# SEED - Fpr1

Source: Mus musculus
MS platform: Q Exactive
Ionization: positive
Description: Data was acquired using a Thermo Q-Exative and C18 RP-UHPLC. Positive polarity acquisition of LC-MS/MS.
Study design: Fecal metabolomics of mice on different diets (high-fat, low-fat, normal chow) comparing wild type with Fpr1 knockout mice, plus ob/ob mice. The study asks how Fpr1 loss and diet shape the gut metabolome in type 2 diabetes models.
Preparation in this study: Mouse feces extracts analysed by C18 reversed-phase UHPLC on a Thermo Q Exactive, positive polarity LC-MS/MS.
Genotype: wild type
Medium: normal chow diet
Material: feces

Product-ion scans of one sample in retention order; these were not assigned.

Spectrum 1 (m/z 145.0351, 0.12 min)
low (up to 5%) | 56.9652 85.9631 97.0077
mid (5 to 20%) | 120.9808 121.9660
high (20 to 50%) | 102.9702
top (over 50%) | 84.9597 122.0191

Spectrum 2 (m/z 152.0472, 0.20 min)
low (up to 5%) | 88.9523 89.0016 92.9502 107.9598 113.9636 118.0345 129.0203 146.0298
mid (5 to 20%) | 70.9420 84.9596 100.0244 105.0034 111.9684 129.9788
high (20 to 50%) | 58.0656 59.0734 128.0192
top (over 50%) | 152.0472

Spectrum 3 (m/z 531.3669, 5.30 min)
mid (5 to 20%) | 95.0853 109.1016 119.0853 133.1010 140.0687 145.1011 149.0963 159.1175 173.1323 189.1634 203.1435 205.1598 291.8379 425.9357
top (over 50%) | 531.3721

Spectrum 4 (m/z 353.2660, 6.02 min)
low (up to 5%) | 80.9480 81.0701 84.9595 87.0767 89.0596 103.0755 145.1013 165.0907 189.7993 230.1395
top (over 50%) | 353.2657

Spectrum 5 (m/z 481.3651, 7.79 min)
mid (5 to 20%) | 69.9740 80.9478 89.0593 90.9765 98.0233 218.9218 281.7522 419.1450
top (over 50%) | 481.3650

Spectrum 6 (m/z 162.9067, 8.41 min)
mid (5 to 20%) | 54.0112
high (20 to 50%) | 113.9637 162.9077
top (over 50%) | 105.0334

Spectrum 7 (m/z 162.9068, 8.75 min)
mid (5 to 20%) | 90.9768
high (20 to 50%) | 123.0792 162.9069
top (over 50%) | 105.0333

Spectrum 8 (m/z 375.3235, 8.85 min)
mid (5 to 20%) | 80.9479 140.0671 212.8265
high (20 to 50%) | 90.9767
top (over 50%) | 375.3237

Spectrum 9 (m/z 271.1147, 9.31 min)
low (up to 5%) | 225.1103
mid (5 to 20%) | 162.9976 185.8880
high (20 to 50%) | 135.0029 184.8883
top (over 50%) | 271.1148
